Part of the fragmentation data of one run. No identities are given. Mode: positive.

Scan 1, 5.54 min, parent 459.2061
85.0272 3
93.0677 6
97.0277 3
113.0574 3
121.1031 4
147.0428 6
149.0957 100
150.0991 11
167.1062 21
168.1093 6
293.1382 10
294.1347 3
311.1505 26
312.1465 4
312.1949 2

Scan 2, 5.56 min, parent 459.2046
79.0537 2
93.0682 4
109.0336 2
111.0470 3
113.0594 3
121.0992 4
127.0368 4
147.0436 6
149.0954 100
150.0990 10
167.1060 24
293.1375 12
311.1481 22
312.1513 4

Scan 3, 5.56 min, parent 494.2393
81.0703 11
113.0571 3
121.1001 7
127.0360 4
131.0726 4
145.0487 8
149.0951 100
150.0985 14
163.0376 4
165.0569 3
167.1061 65
168.1147 5
293.1367 13
311.1476 67
312.1565 17
329.1548 28
330.1525 4
331.1682 3

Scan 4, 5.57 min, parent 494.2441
81.0691 10
82.0750 6
93.0686 4
113.0589 4
121.0998 6
131.0716 4
145.0502 4
149.0953 100
150.0965 14
151.1073 6
165.0514 5
167.1057 72
168.1074 8
293.1331 11
311.1472 81
312.1527 17
329.1635 33
330.1708 5

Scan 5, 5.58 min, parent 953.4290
149.0903 9
167.1571 4
311.1459 61
312.1482 21
313.1565 4
329.1561 12
330.1565 5
423.2142 6
441.2206 5
442.2037 3
442.2440 3
459.2217 100
460.2269 23
461.2249 7
477.2367 25
478.2243 8
920.1489 3

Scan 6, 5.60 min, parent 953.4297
149.0943 8
311.1468 61
312.1459 12
312.2118 4
329.1590 16
330.1555 6
423.2193 3
441.2155 9
459.2206 100
460.2238 20
461.2370 7
477.2270 15
478.2262 6
584.2952 4
674.4900 3

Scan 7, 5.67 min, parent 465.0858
81.0383 5
85.0265 6
115.0557 5
145.0521 11
303.0472 100
304.0513 16
305.0544 5

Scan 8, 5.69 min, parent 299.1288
81.0679 5
83.0496 100
84.0522 5
85.0644 26
97.0280 26
97.0646 8
101.0712 9
113.0578 6
123.0478 7
137.0594 11
183.0623 6
201.0742 10
255.1979 5

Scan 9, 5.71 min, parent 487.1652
146.0742 2
163.0357 2
177.0540 100
177.1335 3
178.0570 12
321.0914 5
339.1152 14
339.1704 2

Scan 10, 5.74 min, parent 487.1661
177.0541 100
178.0554 12
195.0636 3
321.0925 5
322.0981 2
339.1081 12
340.1058 3

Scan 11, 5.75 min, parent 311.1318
69.0314 15
79.0536 25
81.0359 12
85.0324 8
91.0549 7
93.0356 9
93.0685 61
94.0750 7
107.0458 6
109.0265 10
111.0421 6
121.1006 32
131.0820 7
149.0968 100
149.1764 6
150.0973 8
163.0432 7
167.1086 7

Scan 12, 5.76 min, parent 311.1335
69.0333 6
77.0380 7
79.0534 24
81.0315 11
83.0457 5
85.0277 13
91.0520 9
93.0691 55
99.0404 8
105.0664 8
111.0425 5
121.1004 37
127.0419 10
131.0865 6
149.0956 100
150.0969 14
163.0362 12
167.1104 21

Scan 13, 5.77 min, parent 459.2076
93.0700 4
109.0290 3
111.0448 2
113.0585 4
121.1026 4
127.0401 3
145.0442 2
149.0955 100
150.0988 10
167.1060 22
168.1097 2
293.1364 13
311.1488 23
312.1505 4

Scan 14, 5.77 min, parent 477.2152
81.0682 12
113.0600 3
121.1016 6
127.0407 3
131.0699 5
145.0481 6
149.0957 100
150.0991 13
163.0379 37
167.1056 45
168.1109 5
293.1404 18
294.1441 3
311.1509 41
312.1501 12
325.0915 6
329.1600 16
330.1666 7

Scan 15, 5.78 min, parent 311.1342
69.0325 10
79.0528 12
81.0321 21
85.0267 13
93.0691 46
94.0729 7
99.0425 6
105.0696 8
107.0458 6
109.0300 6
111.0443 7
121.1000 46
125.0605 8
133.0748 5
149.0949 100
150.1008 8
163.0420 6
167.1070 21

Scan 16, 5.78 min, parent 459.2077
93.0687 4
97.0268 3
111.0437 2
113.0604 2
121.1000 4
127.0383 3
131.0712 2
145.0489 2
149.0960 100
150.0992 12
167.1069 20
293.1374 12
294.1431 3
311.1474 22
312.1501 4

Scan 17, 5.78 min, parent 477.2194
81.0681 8
85.0269 3
93.0694 2
121.0997 6
127.0370 4
131.0681 2
139.1151 3
149.0964 100
150.1004 11
163.0385 19
167.1058 39
168.1114 5
293.1392 11
311.1490 39
312.1512 7
325.0930 5
329.1583 18
330.1661 4

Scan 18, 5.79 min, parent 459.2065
93.0704 3
121.1002 4
127.0384 2
149.0954 100
150.0985 11
167.1057 18
168.1071 2
293.1370 9
294.1414 2
311.1488 23
312.1517 5

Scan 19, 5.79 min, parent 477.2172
81.0699 9
93.0676 2
97.0269 3
121.0989 5
127.0401 3
131.0723 3
145.0505 3
149.0951 100
150.0983 13
163.0358 15
167.1072 36
168.1093 7
293.1377 13
311.1487 44
312.1522 10
325.0908 5
329.1574 18
330.1578 4

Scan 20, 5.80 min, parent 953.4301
131.0700 3
149.0892 8
293.1292 6
311.1482 69
312.1493 17
313.1453 3
325.0910 4
329.1594 15
441.2141 9
441.3012 3
442.2165 3
459.2198 100
459.3895 4
460.2207 26
461.2295 5
477.2257 25
478.2328 5
558.5262 3

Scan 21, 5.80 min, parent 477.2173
81.0688 8
93.0679 3
113.0592 3
121.1013 5
131.0720 2
139.1107 3
145.0531 2
149.0956 100
150.0991 10
163.0396 14
167.1058 42
168.1129 5
293.1372 11
311.1475 40
312.1528 11
325.0934 4
329.1623 18
330.1623 4

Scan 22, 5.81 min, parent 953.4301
149.0915 4
167.1019 6
275.1205 3
293.1328 4
311.1483 74
312.1476 14
325.0883 4
329.1582 20
330.1579 4
423.1985 3
441.2191 7
442.2124 3
459.2224 100
459.3564 3
460.2227 21
461.2830 4
477.2305 31
478.2274 5

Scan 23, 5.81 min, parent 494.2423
81.0694 14
113.0628 5
121.0991 8
127.0404 4
131.0683 6
149.0954 97
150.0961 14
163.0392 4
167.1068 86
168.1080 13
275.1292 4
293.1397 16
311.1493 100
312.1518 17
313.1464 7
329.1551 32
330.1615 5
333.0574 4

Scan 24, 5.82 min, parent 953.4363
132.0768 3
149.0939 6
167.1256 3
293.1357 3
311.1488 64
312.1522 14
313.1708 3
325.0943 3
329.1602 21
330.1628 8
423.1939 2
441.2111 6
459.2213 100
460.2252 23
460.3609 3
461.2833 4
477.2302 24
478.2281 5

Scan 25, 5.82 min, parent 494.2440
81.0686 9
81.0890 4
93.0747 6
113.0616 4
121.1028 6
131.0840 5
149.0962 100
150.0974 12
163.0398 3
167.1057 56
168.1089 9
293.1352 24
311.1475 88
311.2402 5
312.1547 12
329.1596 36
330.1612 11
333.0614 4

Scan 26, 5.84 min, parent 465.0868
69.0331 3
85.0288 13
87.0434 3
97.0298 3
127.0360 4
145.0461 3
149.0973 2
303.0496 100
303.1587 5
304.0554 23

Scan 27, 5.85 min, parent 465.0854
85.0270 16
97.0282 4
99.0465 2
101.0551 3
127.0411 5
303.0499 100
304.0522 28
342.1727 3

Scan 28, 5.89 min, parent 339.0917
81.0327 6
85.0272 9
89.0370 6
97.0410 4
109.0274 6
117.0375 6
129.0556 5
145.0299 29
146.0292 8
177.0529 100
178.0558 12
276.1205 5
322.1230 7

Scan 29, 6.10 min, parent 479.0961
149.0983 10
163.0401 15
164.0456 2
167.1129 4
168.1050 3
311.1527 4
317.0645 100
318.0652 15
325.1035 2
329.1560 3

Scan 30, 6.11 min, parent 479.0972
149.0934 4
163.0379 10
167.1079 3
317.0632 100
318.0653 18
319.0743 2
325.0914 3
329.1595 3

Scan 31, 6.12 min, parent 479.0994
149.0989 3
163.0390 11
164.0644 2
167.1043 4
311.1454 2
317.0659 100
318.0689 19
319.0622 3
325.0884 2

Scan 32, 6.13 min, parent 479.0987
149.0934 5
163.0379 10
164.0414 2
167.1068 7
311.1482 4
317.0651 100
318.0687 18
319.0603 3

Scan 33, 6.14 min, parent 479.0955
149.0968 5
150.0990 2
163.0381 16
164.0417 3
167.1101 3
302.0512 3
311.1545 2
317.0634 100
318.0684 19
329.1649 2

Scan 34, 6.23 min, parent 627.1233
71.0491 5
137.0610 7
163.0387 100
164.0431 16
164.0853 5
165.0362 10
181.0463 7
247.0946 4
265.1000 4
303.0493 78
304.0540 16
305.0600 4
309.0888 9
317.0675 8
325.0911 22
326.1101 5
479.1397 5
528.3428 4

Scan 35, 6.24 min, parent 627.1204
85.0252 9
162.8610 5
163.0405 100
164.0424 19
181.0540 12
247.0965 4
273.0718 4
303.0485 95
304.0542 11
305.0602 8
307.0876 7
309.1043 6
310.1066 6
317.0616 18
318.0683 5
325.0924 21
326.0907 8
387.2210 4

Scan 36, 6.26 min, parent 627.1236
85.0253 6
163.0370 100
164.0440 21
165.0526 4
181.0528 6
201.0600 3
284.1133 3
303.0483 62
304.0526 20
307.0840 5
309.0901 11
317.0699 19
325.0898 19
326.0908 7
479.1035 5
627.1329 4

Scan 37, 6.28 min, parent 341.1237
133.0617 10
137.0589 100
138.0661 13
161.0593 22
175.0778 11
187.0772 14
199.0705 10
219.0848 11
231.0766 10
251.1012 31
252.1024 10
259.0729 10
263.0979 8
276.0623 8
279.1065 14
291.1041 10
292.1040 15
311.1346 11

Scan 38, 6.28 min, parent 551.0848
69.0294 4
81.0386 6
85.0308 9
87.0052 4
97.0285 4
105.0178 4
109.0273 11
127.0386 14
145.0461 9
147.0376 4
159.0284 15
177.0547 10
178.0583 5
231.0487 4
301.0385 5
302.0421 4
303.0513 100
304.0569 15

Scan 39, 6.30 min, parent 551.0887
85.0277 15
99.0429 6
127.0397 20
145.0514 7
147.0598 5
159.0284 13
177.0562 7
231.0574 4
301.0409 4
303.0496 100
304.0514 23
304.1398 5
333.7379 4

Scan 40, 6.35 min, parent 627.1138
85.0288 3
129.0630 4
163.0392 100
164.0449 12
165.0559 3
181.0475 5
221.0765 3
245.0695 3
247.0827 3
264.0976 2
303.0488 81
304.0559 11
309.0946 4
317.0646 12
318.0625 3
325.0898 10
326.0985 6
479.1469 3

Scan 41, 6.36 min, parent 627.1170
85.0275 5
129.0542 5
163.0388 86
164.0446 7
165.0536 3
179.0786 2
181.0509 3
221.0845 2
233.0852 3
256.0767 2
303.0490 100
304.0572 15
305.0525 3
307.0808 4
317.0610 24
318.0730 6
325.1057 12
479.1284 3

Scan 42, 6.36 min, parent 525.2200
109.0284 5
147.0448 22
149.0957 100
150.0966 12
167.1071 16
167.1432 10
179.0677 6
197.0801 13
293.1379 17
297.1121 7
311.1489 20
329.1453 5

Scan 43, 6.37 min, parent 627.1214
71.0504 4
85.0267 6
147.0654 4
163.0379 52
164.0408 13
181.0493 5
221.0783 3
251.0704 3
264.0891 3
301.0262 3
303.0489 100
304.0524 14
305.0551 3
309.0993 4
317.0632 22
318.0719 7
325.1059 8
326.0928 5

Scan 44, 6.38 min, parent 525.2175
97.0313 7
111.0497 5
145.0468 5
147.0408 26
149.0955 100
150.0964 17
163.0431 6
167.1094 22
179.0716 5
197.0788 5
293.1410 21
294.1516 6
309.0882 7
311.1463 44
312.1770 11

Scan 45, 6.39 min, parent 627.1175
85.0304 5
129.0529 8
147.0555 7
163.0394 60
164.0399 7
247.1315 3
265.1020 3
303.0507 100
304.0511 32
305.0529 4
307.0842 4
309.0949 4
317.0644 36
318.0658 13
319.0804 4
325.0889 14
326.1231 5
627.1190 4

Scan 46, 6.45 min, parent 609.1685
85.0283 8
163.0361 19
213.0644 6
301.0703 100
302.0690 16
309.0911 6
326.1398 5
459.2155 6
463.1259 33

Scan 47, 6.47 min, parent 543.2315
81.0691 10
107.0850 6
121.1025 8
146.0627 6
149.0967 100
150.1056 13
167.1032 41
197.0763 18
215.0933 7
275.1290 6
293.1411 35
311.1018 6
311.1495 43
312.1509 19
312.1945 9
329.1625 23
330.1544 7
341.1274 9

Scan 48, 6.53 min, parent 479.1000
81.0347 4
85.0283 16
91.0409 9
97.0253 9
109.0278 5
145.0477 9
149.0983 8
163.0390 12
164.0597 4
167.1048 7
317.0652 100
318.0673 20
325.0877 5

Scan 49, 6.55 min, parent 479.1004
69.0340 4
85.0306 15
87.0449 3
97.0302 6
127.0381 7
139.0534 3
149.0898 6
149.1261 4
163.0394 8
255.1223 3
311.1536 4
317.0651 100
318.0653 27
320.0694 4
325.0871 7
327.0912 3
329.2170 3
431.7756 4

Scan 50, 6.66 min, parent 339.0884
81.0359 7
83.0857 6
137.0610 9
145.0267 34
175.1165 5
177.0542 100
178.0543 13
201.1349 6
291.1299 7

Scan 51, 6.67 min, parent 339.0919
81.0674 6
97.0320 7
145.0262 33
163.0374 6
177.0522 100
178.0564 17

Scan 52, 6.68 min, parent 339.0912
85.0330 6
137.0596 5
145.0296 39
149.0592 6
177.0527 100
178.0556 18
190.0808 5

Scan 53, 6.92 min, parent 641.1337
163.0393 8
177.0544 35
178.0711 4
303.0492 100
304.0552 19
305.0508 4
317.0551 6
339.1001 5
339.1855 4
641.1262 5

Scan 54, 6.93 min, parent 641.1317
163.0392 3
177.0546 20
303.0509 100
304.0508 18
317.0651 4
321.0925 3
339.1113 3
641.1411 3

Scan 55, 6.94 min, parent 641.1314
163.0367 3
177.0534 26
178.0551 3
303.0503 100
304.0504 19
305.0639 3
317.0524 4
318.0894 2
339.1147 2
340.1063 3

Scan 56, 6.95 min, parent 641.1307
163.0387 3
177.0540 21
178.0570 5
303.0504 100
304.0558 13
305.0487 4
317.0627 5
321.1058 3
331.1676 2
339.1061 5
641.1365 3

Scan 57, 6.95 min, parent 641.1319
163.0344 3
177.0559 22
178.0652 2
303.0479 100
304.0532 21
305.0556 2
339.1095 5
339.1717 3

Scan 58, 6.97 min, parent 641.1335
145.0240 3
177.0546 29
178.0590 4
303.0483 100
304.0516 16
317.0666 7

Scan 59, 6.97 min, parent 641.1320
177.0544 25
178.0589 2
303.0486 100
304.0517 20
317.0598 6
321.0987 3
339.1092 4

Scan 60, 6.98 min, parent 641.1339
177.0533 26
178.0612 3
303.0498 100
304.0544 21
305.0567 2
317.0642 5
339.1028 2

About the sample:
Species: Eremophila veronica
Acquired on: micrOTOF-Q II
Preparation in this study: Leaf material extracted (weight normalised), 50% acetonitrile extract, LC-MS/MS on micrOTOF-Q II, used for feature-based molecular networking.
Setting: eremean
Phylogenetic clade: h3
Material: leaf extract
Study: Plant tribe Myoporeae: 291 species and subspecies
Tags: Eremophila, Scrophulariaceae, Myoporeae, diterpenoid, serrulatane, viscidane
